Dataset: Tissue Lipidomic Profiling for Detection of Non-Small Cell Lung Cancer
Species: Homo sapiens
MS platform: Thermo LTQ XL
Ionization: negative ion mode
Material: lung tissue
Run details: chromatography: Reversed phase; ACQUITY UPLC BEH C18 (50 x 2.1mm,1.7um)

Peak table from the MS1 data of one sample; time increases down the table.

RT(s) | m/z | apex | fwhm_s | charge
425 | 760.550 | 4.0e5 | 24 | 1
425 | 957.619 | 1.1e5 | 38 | -
425 | 779.551 | 7.4e4 | 17 | -
425 | 211.025 | 7.3e4 | 38 | -
426 | 631.542 | 4.0e5 | 17 | 1
426 | 118.049 | 1.8e5 | 5 | -
427 | 768.556 | 1.0e5 | 12 | -
428 | 135.030 | 8.8e5 | 39 | -
428 | 132.019 | 4.1e5 | 29 | -
428 | 164.071 | 1.4e5 | 70 | -
430 | 1116.655 | 1.1e5 | 32 | -
430 | 947.550 | 8.1e4 | 14 | -
430 | 131.070 | 7.2e4 | 41 | -
430 | 193.035 | 7.1e4 | 17 | -
431 | 752.562 | 9.8e4 | 9 | -
432 | 147.029 | 1.3e5 | 20 | -
432 | 207.031 | 1.3e5 | 15 | -
432 | 897.586 | 8.6e4 | 32 | -
432 | 196.984 | 8.3e4 | 16 | -
433 | 141.019 | 4.7e5 | 33 | -
434 | 181.051 | 1.0e5 | 20 | -
434 | 906.584 | 8.1e4 | 9 | -
434 | 225.041 | 6.9e4 | 30 | -
437 | 196.051 | 7.7e4 | 20 | -
437 | 773.595 | 7.5e4 | 16 | -
437 | 110.023 | 7.5e4 | 25 | -
437 | 362.715 | 7.5e4 | 37 | -
438 | 209.046 | 2.0e5 | 104 | -
438 | 117.019 | 9.8e4 | 16 | -
439 | 794.536 | 9.3e4 | 13 | -
439 | 209.066 | 8.6e4 | 40 | -
440 | 762.565 | 4.4e5 | 23 | 1
440 | 808.512 | 1.4e5 | 33 | -
440 | 197.066 | 1.1e5 | 35 | -
440 | 895.572 | 8.9e4 | 14 | -
440 | 219.046 | 7.7e4 | 18 | -
441 | 168.019 | 3.3e5 | 110 | -
441 | 145.050 | 1.0e5 | 38 | -
441 | 113.023 | 8.7e4 | 10 | -
441 | 922.606 | 8.6e4 | 23 | -
441 | 404.105 | 7.3e4 | 23 | -
441 | 125.023 | 7.1e4 | 27 | -
441 | 233.046 | 6.9e4 | 23 | -
442 | 265.056 | 1.4e5 | 33 | -
442 | 160.014 | 1.1e5 | 84 | -
442 | 120.055 | 7.8e4 | 38 | -
442 | 169.086 | 7.7e4 | 10 | -
442 | 297.243 | 7.5e4 | 23 | -
442 | 187.062 | 7.3e4 | 14 | -
442 | 193.051 | 7.2e4 | 37 | -
442 | 184.062 | 7.0e4 | 18 | -
442 | 782.498 | 7.0e4 | 16 | -
443 | 163.025 | 1.8e5 | 16 | -
443 | 172.051 | 1.1e5 | 34 | -
443 | 870.551 | 1.0e5 | 9 | -
443 | 157.040 | 7.8e4 | 15 | -
445 | 111.007 | 6.0e5 | 41 | -
445 | 187.941 | 2.6e5 | 59 | -
445 | 570.510 | 1.0e5 | 15 | -
445 | 313.239 | 9.4e4 | 22 | -
445 | 178.977 | 9.2e4 | 18 | -
445 | 754.541 | 8.7e4 | 22 | -
445 | 106.040 | 8.7e4 | 45 | -
445 | 648.482 | 8.6e4 | 26 | -
445 | 185.035 | 7.8e4 | 29 | -
445 | 173.035 | 7.6e4 | 13 | -
445 | 207.067 | 7.5e4 | 29 | -
445 | 896.573 | 7.4e4 | 19 | -
446 | 864.611 | 3.0e5 | 24 | 1
446 | 884.571 | 2.2e5 | 24 | -
446 | 173.081 | 1.2e5 | 39 | -
446 | 244.067 | 8.8e4 | 33 | -
446 | 871.572 | 8.7e4 | 23 | -
446 | 205.051 | 7.1e4 | 14 | -
446 | 792.597 | 7.0e4 | 14 | -
447 | 217.048 | 3.6e5 | 38 | -
447 | 325.078 | 2.7e5 | 52 | -
447 | 130.040 | 1.9e5 | 34 | -
447 | 169.015 | 1.1e5 | 15 | -
448 | 323.079 | 3.2e5 | 25 | -
448 | 118.050 | 2.0e5 | 41 | -
448 | 109.039 | 1.5e5 | 31 | -
448 | 280.092 | 1.4e5 | 21 | -
448 | 843.595 | 1.1e5 | 19 | -
448 | 910.585 | 1.1e5 | 14 | -
448 | 242.176 | 1.1e5 | 90 | -
448 | 109.998 | 1.1e5 | 38 | -
448 | 293.069 | 7.7e4 | 15 | -
448 | 159.019 | 7.0e4 | 31 | -
449 | 182.035 | 2.2e5 | 50 | -
449 | 134.035 | 2.1e5 | 54 | -
449 | 155.035 | 1.8e5 | 51 | -
449 | 193.023 | 1.8e5 | 46 | -
449 | 791.596 | 1.7e5 | 17 | -
449 | 318.737 | 1.0e5 | 23 | -
449 | 156.056 | 9.2e4 | 36 | -
449 | 217.015 | 7.2e4 | 16 | -
450 | 295.065 | 3.3e5 | 23 | -
450 | 226.801 | 1.9e5 | 24 | -
450 | 380.088 | 1.7e5 | 18 | -
